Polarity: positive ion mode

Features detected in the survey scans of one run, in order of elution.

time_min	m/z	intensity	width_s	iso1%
15.79	618.610	4.5e1	9	-
15.79	602.573	3.9e1	5	-
15.79	637.641	3.1e1	7	-
15.79	728.708	1.6e1	3	-
15.79	928.262	1.5e1	4	-
15.79	472.511	9.1e0	5	-
15.80	550.536	5.4e1	5	-
15.80	562.537	5.1e1	6	-
15.80	534.511	4.4e1	8	47
15.80	526.538	3.8e1	9	-
15.80	565.553	3.6e1	7	-
15.80	273.174	1.9e1	10	-
15.80	730.728	1.4e1	4	-
15.80	576.557	5.8e1	7	-
15.80	590.572	5.5e1	12	-
15.80	622.639	4.8e1	5	-
15.80	588.564	3.8e1	10	-
15.80	546.505	2.9e1	7	-
15.80	101.013	2.1e1	9	-
15.80	611.648	1.4e1	5	-
15.80	706.719	1.4e1	4	-
15.81	536.529	4.2e1	2	-
15.81	666.687	2.3e1	4	-
15.81	407.348	1.7e1	4	-
15.82	621.632	2.9e1	7	-
15.82	561.534	2.3e1	5	-
15.82	705.706	1.1e1	3	-
15.82	113.971	1.0e1	4	-
15.82	105.963	8.9e0	5	-
15.82	495.471	8.8e0	4	-
15.83	568.595	5.0e1	4	-
15.83	582.608	4.9e1	16	-
15.83	624.650	4.6e1	5	-
15.83	524.531	4.4e1	10	-
15.83	649.650	2.7e1	6	-
15.83	103.960	2.2e1	12	-
15.83	102.094	1.1e1	6	-
15.84	540.550	3.9e1	3	-
15.84	186.986	2.5e1	6	-
15.84	572.520	2.0e1	5	-
15.84	157.088	1.3e1	2	-
15.85	604.592	5.6e1	11	-
15.85	508.497	2.9e1	12	-
15.85	704.699	2.1e1	3	-
15.85	165.998	1.9e1	5	-
15.85	115.970	1.8e1	5	-
15.86	538.540	5.6e1	5	-
15.86	664.672	4.2e1	10	-
15.86	648.662	3.7e1	9	-
15.86	113.021	3.7e1	8	-
15.86	660.640	3.4e1	7	-
15.86	633.622	2.9e1	5	-
15.86	644.618	2.8e1	13	-
15.86	498.503	2.5e1	5	-
15.86	582.596	4.3e1	5	-
15.86	140.998	4.1e1	14	-
15.86	520.492	3.1e1	9	-
15.86	339.350	2.0e1	8	-
15.86	136.028	1.7e1	7	-
15.86	183.970	1.1e1	7	-
15.87	610.629	4.3e1	3	-
15.87	541.562	2.3e1	4	-
15.87	561.525	2.2e1	7	-
15.87	702.690	2.0e1	4	-
15.88	596.622	4.1e1	7	-
15.88	591.563	3.6e1	4	-
15.88	587.553	2.0e1	5	-
15.88	105.960	9.1e0	7	-
15.88	217.117	9.1e0	4	-
15.89	648.645	4.4e1	6	-
15.89	605.582	3.5e1	3	-
15.89	678.687	3.0e1	7	-
15.89	186.990	2.6e1	6	-
15.89	511.507	1.7e1	3	-
15.89	528.562	1.6e1	4	-
15.90	576.561	5.6e1	14	-
15.90	595.598	3.0e1	5	-
15.90	556.592	2.6e1	5	-
15.90	527.549	1.2e1	4	-
15.91	554.577	5.3e1	2	-
15.91	112.521	3.8e1	13	-
15.91	674.663	3.0e1	4	-
15.91	603.584	3.0e1	7	-
15.91	284.920	2.6e1	7	-
15.91	539.546	2.5e1	10	-
15.91	470.479	1.6e1	5	-
15.91	606.606	5.6e1	7	-
15.91	636.660	5.5e1	5	-
15.91	634.634	4.9e1	12	-
15.91	582.606	3.8e1	4	-
15.91	146.986	3.3e1	12	-
15.91	512.528	3.0e1	12	-
15.91	663.665	2.4e1	4	-
15.91	675.651	2.0e1	2	-
15.91	688.683	1.9e1	3	-
15.91	165.995	1.6e1	9	-
15.91	171.154	1.0e1	11	-
15.92	618.594	4.8e1	5	-
15.92	650.670	4.2e1	8	-
15.92	551.540	2.9e1	2	-
15.92	525.541	2.4e1	4	-
15.92	110.021	2.3e1	17	-
15.92	101.010	1.1e1	7	-
15.93	413.282	2.8e1	8	-
15.93	549.530	2.4e1	5	-
15.93	639.667	1.9e1	6	-
15.93	686.658	1.9e1	3	-
15.93	558.505	1.7e1	6	-
15.93	480.458	1.6e1	5	-
15.94	579.580	3.8e1	6	-
15.94	602.577	3.4e1	10	-
15.94	642.592	2.6e1	4	-
15.94	575.541	2.1e1	7	-
15.94	585.518	1.4e1	7	-
15.95	548.537	5.1e1	7	-
15.95	662.663	4.0e1	8	-
15.95	603.567	2.9e1	7	-
15.95	670.631	1.9e1	8	-
15.95	657.603	1.8e1	3	-
15.95	611.621	1.5e1	5	-
15.95	384.356	1.2e1	6	-
15.96	593.591	4.5e1	8	-
15.96	113.018	3.2e1	11	-
15.96	690.687	2.7e1	8	-
15.96	506.469	1.8e1	5	-
15.96	684.646	1.6e1	5	-
15.97	243.891	4.6e1	4	-
15.97	510.505	3.0e1	5	-
15.97	523.518	2.5e1	8	-
15.97	604.582	5.7e1	4	-
15.97	524.530	5.0e1	4	-
15.97	630.610	4.4e1	9	-
15.97	616.593	4.3e1	8	-
15.97	537.535	2.2e1	5	-
15.97	245.889	1.8e1	6	-
15.97	101.509	1.5e1	4	-
15.97	149.031	1.4e1	6	-
15.97	710.672	1.3e1	4	-
15.98	568.590	5.6e1	7	45
15.98	610.631	4.3e1	5	-
15.98	523.502	2.1e1	6	-
15.98	171.164	1.1e1	4	-
15.99	578.580	5.8e1	6	-
15.99	590.573	5.4e1	5	-
15.99	680.691	2.3e1	5	-
15.99	521.482	1.5e1	5	-
16.00	332.305	4.6e1	4	-
16.00	526.555	2.9e1	6	-
16.00	651.654	2.5e1	5	-
16.00	758.734	1.2e1	5	-
16.01	588.552	3.6e1	15	-
16.01	672.652	2.5e1	4	-
16.01	559.522	1.5e1	4	-
16.02	275.284	5.8e1	4	-
16.02	610.637	4.5e1	8	-
16.02	676.678	2.6e1	6	-
16.02	541.553	1.8e1	4	-
16.02	720.736	1.5e1	5	-
16.02	184.175	1.0e1	3	-
16.02	200.170	5.1e1	4	-
16.02	534.515	2.8e1	5	-
16.02	700.688	2.6e1	3	-
16.03	632.616	5.2e1	10	-
16.03	284.925	2.3e1	3	-
16.03	637.653	2.1e1	6	-
16.03	520.494	2.1e1	3	-
16.04	538.542	5.7e1	23	-
16.04	143.967	4.2e1	6	-
16.04	649.657	2.8e1	7	-
16.04	642.597	2.7e1	4	-
16.04	498.515	2.6e1	4	-
16.04	547.508	2.0e1	7	-
16.04	527.539	1.5e1	4	-
16.04	726.701	1.3e1	6	-
16.05	524.523	4.5e1	13	-
16.05	427.346	3.3e1	5	-
16.05	482.479	2.3e1	4	-
16.05	663.651	1.8e1	5	-
16.05	598.510	1.5e1	9	-
16.05	115.967	1.5e1	7	-
16.05	170.104	1.3e1	6	-
16.06	604.591	5.7e1	9	-
16.06	590.562	4.9e1	5	-
16.06	609.621	3.6e1	11	-
16.06	664.673	3.2e1	7	-
16.06	690.696	2.8e1	6	-
16.06	532.487	2.4e1	7	-
16.06	628.581	2.3e1	6	-
16.06	643.592	2.0e1	4	-
16.06	384.338	2.0e1	5	-
16.06	228.211	1.4e1	5	-
16.06	157.091	1.2e1	6	-
16.07	554.568	5.3e1	8	51
16.07	536.521	4.7e1	8	-
16.07	654.611	2.1e1	5	-
16.07	616.586	3.4e1	5	-
16.07	621.619	3.2e1	7	-
16.07	496.497	2.8e1	6	-
16.08	650.657	4.8e1	7	-
16.08	634.638	4.8e1	17	-
